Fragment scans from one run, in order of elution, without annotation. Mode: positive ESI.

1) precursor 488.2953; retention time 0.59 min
mz Relative
74.0984 0.148
88.1136 0.008
100.1143 0.010
101.1085 0.027
102.1291 0.140
119.0843 0.009
387.1836 0.005
415.1989 0.006
415.2177 0.010
471.2558 0.006
486.7402 0.007
488.2998 1.000

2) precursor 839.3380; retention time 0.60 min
mz Relative
425.1364 0.319
453.1675 1.000
839.3398 0.168

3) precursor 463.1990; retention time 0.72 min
mz Relative
59.0633 0.178
59.0880 0.010
88.1121 0.007
119.0850 0.009
120.0898 0.005
121.1035 0.010
123.0793 0.006
137.0586 0.006
196.1078 0.006
325.9912 0.006
342.0193 0.008
342.9851 0.006
349.2979 0.010
380.9619 0.008
381.0969 0.010
381.1864 0.006
390.1878 0.008
417.3740 0.017
418.2239 0.018
430.0811 0.013
430.1002 0.007
445.3680 0.023
446.1196 0.017
446.2737 0.011
463.2004 1.000

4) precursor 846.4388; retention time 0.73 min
mz Relative
119.0856 0.103
135.0821 0.028
281.1363 0.052
415.2106 1.000
432.2365 0.470
460.2570 0.023
829.4750 0.089
846.4466 0.620

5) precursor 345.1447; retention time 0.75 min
mz Relative
59.0646 0.026
83.0522 0.019
91.0560 0.042
98.9855 0.024
104.9929 0.037
127.0487 0.012
153.0630 0.017
154.0712 0.012
181.0167 0.062
189.0303 0.410
199.0208 0.016
216.0278 0.024
251.0007 0.014
252.0447 0.020
262.9796 0.135
285.0410 0.013
285.1407 0.016
286.1466 0.021
289.0822 0.619
309.1793 0.025
327.1343 0.017
327.2201 0.017
327.2548 0.024
328.0141 0.050
328.0803 0.531
328.1379 0.022
328.2030 0.039
328.2184 0.033
345.1449 1.000

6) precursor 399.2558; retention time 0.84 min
mz Relative
57.0741 0.061
59.0663 0.167
83.0856 0.026
88.1149 0.176
95.0861 0.033
101.0978 0.142
121.1019 0.031
129.0540 0.032
153.0869 0.056
173.0982 0.069
175.1107 0.030
180.9782 0.051
199.0741 0.488
213.0541 0.058
214.9580 0.025
243.0944 0.070
256.9646 0.359
263.1449 0.027
279.0536 0.038
297.0993 0.039
298.1671 0.029
299.1617 0.588
317.1462 0.070
338.9675 1.000
339.1283 0.073
343.1323 0.104
354.9875 0.042
356.9887 0.032
358.1395 0.096
363.3274 0.021
381.2409 0.066
381.3061 0.198
381.3252 0.103
382.2722 0.037
382.2931 0.040
382.3261 0.022

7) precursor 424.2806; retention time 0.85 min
mz Relative
59.0618 0.008
88.1132 0.013
89.0625 0.016
133.0838 0.029
177.0979 0.007
195.1207 0.013
239.0895 0.005
239.1484 0.140
249.1469 0.005
262.1716 0.007
269.1950 0.006
278.1796 0.013
281.1512 0.006
294.1581 0.009
308.1782 0.007
310.2049 0.006
336.1892 0.006
343.1829 0.007
365.1312 0.013
365.2608 0.007
375.2173 0.008
390.2883 0.019
390.3127 0.010
407.1492 0.053
407.2044 0.007
407.2277 0.035
407.3000 0.007
407.3318 0.073
424.2828 1.000

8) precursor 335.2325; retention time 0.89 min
mz Relative
59.0638 0.618
149.0231 0.096
247.1676 0.028
248.1756 0.021
256.9606 0.161
274.9711 0.051
284.0508 0.015
317.1568 0.016
318.0950 0.016
318.2083 0.031
335.2296 1.000

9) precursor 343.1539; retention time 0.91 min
mz Relative
88.1117 0.032
105.0341 0.248
163.0751 1.000
221.1029 0.027
240.2302 0.023
261.1183 0.024
325.2918 0.042
326.2280 0.035
326.2369 0.022

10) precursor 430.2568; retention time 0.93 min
mz Relative
88.0799 0.049
88.1127 1.000
115.0748 0.035
154.1202 0.032
269.2676 0.036
372.3181 0.092
384.3145 0.021
413.2256 0.045
413.2531 0.070
413.2921 0.045
430.2587 0.896

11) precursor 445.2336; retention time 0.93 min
mz Relative
59.0639 0.218
102.1275 0.008
132.1427 0.009
202.9596 0.006
220.9770 0.012
315.0752 0.005
333.1001 0.011
362.1247 0.005
386.2441 0.007
445.2316 1.000

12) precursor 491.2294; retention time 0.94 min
mz Relative
59.0638 0.136
104.1093 0.012
208.1043 0.007
283.0875 0.014
315.2281 0.009
370.9674 0.013
371.1944 0.009
371.2175 0.013
430.8537 0.007
431.1678 0.010
431.2097 0.020
432.2150 0.021
432.2288 0.011
456.3475 0.035
473.2720 0.028
474.4100 0.050
489.7159 0.007
491.2324 1.000

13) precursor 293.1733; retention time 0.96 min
mz Relative
79.0516 0.009
88.1184 0.065
98.9774 0.069
102.1250 0.054
107.0842 0.011
123.0848 0.035
149.0167 0.013
150.0678 0.013
177.0922 0.028
181.0527 0.165
195.0998 0.015
209.1198 0.069
210.0448 0.015
219.0987 0.063
220.1341 0.032
233.1040 0.065
233.1557 0.146
237.1136 0.373
251.1268 0.067
256.9633 0.085
275.2007 0.176
276.0966 0.018
293.1734 1.000

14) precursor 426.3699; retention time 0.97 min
mz Relative
59.0645 0.368
59.9087 0.015
88.1140 0.201
100.1129 0.038
155.0087 0.048
210.1497 0.042
239.1451 0.044
285.2430 0.651
391.2892 0.038
408.2454 0.096
408.2697 0.019
408.3082 0.039
409.2798 0.154
409.3155 0.174
426.3656 1.000

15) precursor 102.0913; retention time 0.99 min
mz Relative
58.0669 0.085
60.0482 1.000
60.0854 0.146
61.0684 0.039
74.0994 0.063
84.0845 0.055
102.0932 0.711

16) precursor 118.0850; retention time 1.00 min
mz Relative
58.0681 0.302
58.0904 0.023
59.0586 0.025
59.0760 0.080
72.0841 0.194
74.0629 0.036
86.0980 1.000
100.1149 0.050
101.1206 0.090
118.0869 0.538

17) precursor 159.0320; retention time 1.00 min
mz Relative
54.9882 0.075
55.0006 0.044
55.0208 0.032
56.9693 0.056
60.0472 0.042
71.0519 0.052
71.9524 0.043
72.0455 0.026
81.0723 0.073
97.0620 0.067
97.0734 0.038
98.9766 1.000
141.0916 0.246

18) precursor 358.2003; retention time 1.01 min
mz Relative
88.1139 0.035
141.0887 0.022
147.1217 0.023
149.0212 0.027
152.0615 0.029
165.0694 0.041
205.0908 0.038
215.0233 0.022
228.0816 0.030
229.0479 0.032
247.0483 0.029
256.9641 0.315
265.0659 0.024
299.1708 0.021
313.1462 0.069
317.0125 0.024
323.2533 0.022
341.0937 1.000
358.2006 0.337

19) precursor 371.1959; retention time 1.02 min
mz Relative
59.0627 0.972
88.1124 0.070
129.0635 0.024
173.1348 0.025
197.1269 0.026
268.2626 0.688
269.1777 0.023
271.1089 0.031
275.2870 0.039
326.2882 0.025
333.2307 0.034
336.2947 0.026
353.3264 0.079
354.1760 0.048
371.1988 1.000

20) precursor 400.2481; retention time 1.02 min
mz Relative
74.0990 0.024
85.0307 0.099
86.0297 0.034
88.0799 0.089
88.1135 1.000
102.1027 0.027
133.0954 0.020
199.0774 0.021
228.1934 0.022
318.1173 0.074
340.1933 0.033
341.2569 0.049
347.2545 0.033
351.2188 0.022
382.3241 0.023
383.2677 0.052
383.2926 0.073
400.2510 0.458

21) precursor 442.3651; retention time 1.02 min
mz Relative
57.0729 0.041
59.0642 1.000
71.0870 0.061
74.0986 0.046
85.0305 0.116
88.1130 0.152
132.1388 0.041
155.0132 0.067
180.9826 0.097
182.9708 0.097
182.9821 0.085
198.9881 0.127
200.9804 0.178
200.9927 0.114
207.0904 0.232
240.0496 0.028
285.9436 0.030
287.0688 0.091
313.1117 0.286
318.2924 0.032
322.2036 0.129
327.2898 0.195
382.2364 0.281
407.2423 0.290
425.2252 0.352
425.2503 0.074
425.3062 0.296

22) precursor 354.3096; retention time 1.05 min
mz Relative
59.0633 0.487
69.0765 0.016
74.0996 0.048
75.0993 0.016
76.0801 0.060
88.1141 0.739
103.0735 0.114
155.0466 0.023
167.0878 0.016
175.1328 0.082
281.1335 0.031
295.1879 0.053
319.2480 0.050
336.2861 0.068
337.2006 0.034
337.2311 0.103
337.2700 0.069
337.2914 0.069
354.3059 1.000

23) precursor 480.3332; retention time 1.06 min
mz Relative
57.0757 0.007
71.0857 0.027
73.0330 0.015
85.1027 0.013
88.1078 0.013
88.1137 0.009
89.0609 0.021
93.0655 0.013
121.0646 0.015
131.0669 0.010
133.0848 0.060
165.0899 0.038
175.0771 0.024
175.1079 0.018
177.0942 0.045
184.0706 0.018
247.1992 0.036
263.2766 0.015
281.0424 0.015
291.2241 0.023
291.2377 0.023
297.1590 0.023
339.2519 0.054
359.9636 0.013
365.1322 0.017
365.1471 0.013
408.7545 0.168
417.3716 0.028
445.3184 0.043
445.3602 0.067
445.3888 0.014
463.3788 0.112
471.8152 0.310
480.3327 1.000

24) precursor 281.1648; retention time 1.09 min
mz Relative
57.0732 0.040
58.0768 0.037
121.0293 0.037
122.0306 0.059
149.0224 0.606
150.0259 0.872
151.0280 1.000
206.0894 0.052
207.0918 0.179
221.1360 0.028
224.0980 0.025
239.1568 0.022
245.2193 0.033
263.1461 0.029
263.2409 0.033
281.1661 0.473

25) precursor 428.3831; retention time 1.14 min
mz Relative
59.0612 0.214
88.1140 0.124
102.1304 0.033
118.1305 0.021
132.1341 0.025
301.1378 0.042
383.3118 0.038
393.3283 0.029
411.2937 0.039
428.3862 1.000

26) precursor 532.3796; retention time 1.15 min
mz Relative
88.1157 0.012
89.0644 0.042
104.1096 0.017
121.0607 0.014
133.0859 0.050
165.0887 0.022
193.1207 0.012
233.1934 0.058
277.2140 0.134
321.2389 0.068
403.2254 0.131
472.2873 0.009
473.2110 0.078
497.3267 0.028
515.2291 0.019
515.2820 0.029
515.3264 0.029
515.3563 0.300
532.3864 1.000

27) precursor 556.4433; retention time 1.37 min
mz Relative
340.2931 0.046
371.2240 0.059
415.2825 1.000
539.4122 0.074
556.4398 0.438

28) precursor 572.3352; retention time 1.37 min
mz Relative
59.0633 0.005
86.0994 0.008
88.1118 0.016
184.0747 0.236
185.9765 0.009
383.2033 0.009
511.2123 0.020
529.2244 0.015
572.3338 1.000

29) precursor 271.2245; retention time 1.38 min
mz Relative
59.0628 0.226
67.0592 0.054
81.0716 0.118
95.0840 0.128
97.0678 0.129
107.0857 0.203
156.0719 0.163
161.1358 0.083
169.0575 0.043
170.1198 0.043
187.1414 0.224
189.1237 0.045
193.0168 0.182
196.0918 0.092
201.1240 0.186
212.1211 0.095
235.2173 0.301
253.2181 1.000
254.1677 0.052
254.2082 0.156
254.2183 0.104

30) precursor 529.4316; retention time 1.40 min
mz Relative
59.0634 0.088
102.0558 0.046
313.2718 0.174
340.2916 0.073
387.2899 0.034
388.2924 0.648
469.2787 0.013
471.3881 0.033
494.2844 0.107
511.2982 0.045
512.2963 0.195
529.4310 1.000

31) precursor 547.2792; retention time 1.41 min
mz Relative
59.0638 0.124
89.0629 0.034
121.0646 0.017
133.0831 0.047
134.0878 0.020
165.0905 0.025
168.1061 0.014
177.1106 0.032
184.0721 0.177
185.0790 0.052
209.1169 0.034
247.2064 0.031
248.2078 0.034
291.2289 0.043
292.2329 0.075
335.2544 0.013
336.2576 0.031
403.2324 0.037
404.2367 0.118
529.3470 0.037
529.3695 0.014
530.3749 0.611
547.2794 1.000

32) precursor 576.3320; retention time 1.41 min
mz Relative
88.0781 0.008
88.1127 0.248
133.0881 0.015
157.0414 0.013
177.1115 0.017
184.0700 0.031
185.0821 0.014
283.1685 0.024
285.2813 0.020
313.2737 0.014
369.1643 0.009
390.3040 0.021
413.2712 0.010
435.2369 0.008
435.2572 0.007
455.1736 0.008
455.1898 0.024
457.2129 0.010
459.2402 0.010
459.2659 0.008
479.1782 0.028
479.1896 0.009
479.3922 0.167
489.2303 0.019
496.4206 0.284
516.0337 0.011
516.2368 0.032
518.3195 0.023
533.2315 0.022
540.2346 0.011
541.2989 0.020
544.2073 0.008
559.3148 0.009
559.3364 0.017
559.3856 0.019
576.3310 1.000

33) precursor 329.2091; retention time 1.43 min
mz Relative
59.0674 0.147
67.0568 0.043
74.1032 0.034
88.1101 0.061
98.9845 0.445
121.1049 0.072
123.1207 0.044
137.0928 0.123
146.1056 0.048
150.1292 0.064
171.0802 0.120
174.9943 0.273
176.9888 0.070
181.1058 0.070
185.0832 0.080
187.1091 0.586
199.1093 0.074
199.1232 0.037
199.1496 0.055
213.1291 0.186
226.2547 0.207
227.1476 0.079
250.9992 0.125
252.9955 0.161
269.1933 0.236
269.2655 0.065
270.1359 0.043
270.1614 0.043
293.2082 0.123
294.2209 0.090
311.3020 0.046
312.1887 0.104
312.2128 0.069
312.2308 0.174
312.3123 0.347
329.2136 1.000

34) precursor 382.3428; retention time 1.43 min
mz Relative
59.0639 0.326
88.1120 0.095
102.1296 0.007
149.0234 0.042
288.2907 0.012
305.2481 0.012
319.2726 0.019
323.2005 0.025
347.2183 0.026
347.2505 0.058
364.3395 0.013
365.2169 0.007
365.2426 0.033
365.2896 0.040
365.3211 0.053
382.3430 1.000

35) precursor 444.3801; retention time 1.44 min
mz Relative
59.0622 0.185
85.0238 0.034
88.1112 0.047
89.0579 0.014
118.1211 0.023
132.1369 0.036
133.0833 0.010
133.0926 0.010
151.0971 0.059
164.1578 0.021
185.1138 0.022
185.1252 0.006
216.1182 0.006
315.1738 0.037
347.3148 0.212
364.3301 0.024
364.3485 0.078
399.2440 0.033
409.3088 0.013
427.3094 0.077
427.3478 0.034
427.3737 0.086
444.3762 1.000

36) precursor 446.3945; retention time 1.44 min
mz Relative
59.0628 0.266
102.1306 0.039
132.1413 0.050
133.0804 0.011
203.1868 0.027
267.1517 0.063
267.1713 0.016
313.2679 0.051
326.2075 0.139
349.3340 0.054
363.1537 0.018
383.2925 0.075
386.2195 0.076
386.2631 0.170
387.2457 0.094
411.3023 0.039
411.3281 0.039
429.2797 0.169
429.3058 0.020
429.3181 0.060
446.3928 1.000

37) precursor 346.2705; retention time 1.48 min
mz Relative
59.0596 0.010
74.1014 0.011
88.1132 0.007
98.9855 0.160
99.0413 0.009
105.0687 0.016
125.0601 0.007
131.0813 0.007
135.1161 0.015
167.1060 0.016
174.9915 0.112
176.9884 0.054
187.1083 0.079
191.1067 0.013
213.1110 0.041
244.9160 0.020
250.9994 0.086
252.9985 0.139
264.1797 0.036
265.2223 0.010
269.1826 0.031
304.1816 0.011
311.1965 0.017
311.2261 0.078
329.0050 0.300
329.0834 0.045
329.1964 0.034
329.2157 0.044
329.2347 0.031
329.2673 0.011
346.2709 1.000

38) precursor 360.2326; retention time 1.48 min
mz Relative
83.0852 0.027
88.1126 0.089
97.0635 0.035
105.0345 0.144
119.0860 0.048
163.0740 1.000
214.9534 0.093
258.9753 0.034
265.2510 0.039
274.2764 0.025
277.1684 0.035
283.2666 0.065
299.9673 0.021
309.2960 0.037
325.1886 0.057
325.2363 0.050
341.9336 0.022
342.2442 0.046
343.1060 0.031
343.1539 0.295
343.2252 0.047
343.2486 0.040
360.2346 0.498

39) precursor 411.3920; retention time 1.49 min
mz Relative
59.0634 0.421
60.0685 0.016
88.1121 0.666
127.0830 0.023
132.1339 0.089
133.1387 0.070
157.0882 0.025
223.1066 0.040
252.1972 0.043
309.1719 0.048
310.1785 0.071
324.2845 0.041
334.3126 0.037
349.1906 0.025
351.1643 0.025
351.1834 0.089
353.3146 0.047
394.1480 0.054
394.2202 0.094
411.3911 1.000

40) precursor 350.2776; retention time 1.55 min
mz Relative
83.0874 0.149
88.1124 0.073
91.0552 0.021
93.0757 0.021
95.0867 0.065
98.9796 0.088
100.1134 0.198
107.0887 0.034
123.1138 0.061
126.0930 0.050
133.0871 0.038
133.0928 0.064
135.1096 0.026
135.1242 0.058
143.1151 0.040
149.0287 0.054
151.0889 0.027
151.1023 0.068
151.1158 0.041
161.1277 0.042
209.1081 0.064
217.1966 0.098
225.2000 0.417
235.2058 0.390
252.2308 0.088
268.2071 0.154
277.2177 0.074
315.2242 0.148
315.2631 0.098
332.2384 0.020
332.2898 0.061
332.9642 0.061
333.2296 0.061
333.2404 0.020
333.2805 1.000

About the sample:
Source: Homo sapiens
Genotype: ACADM knockdown (shACADM6)
Material: cultured cells
Strain: GSC 8-11
Dataset: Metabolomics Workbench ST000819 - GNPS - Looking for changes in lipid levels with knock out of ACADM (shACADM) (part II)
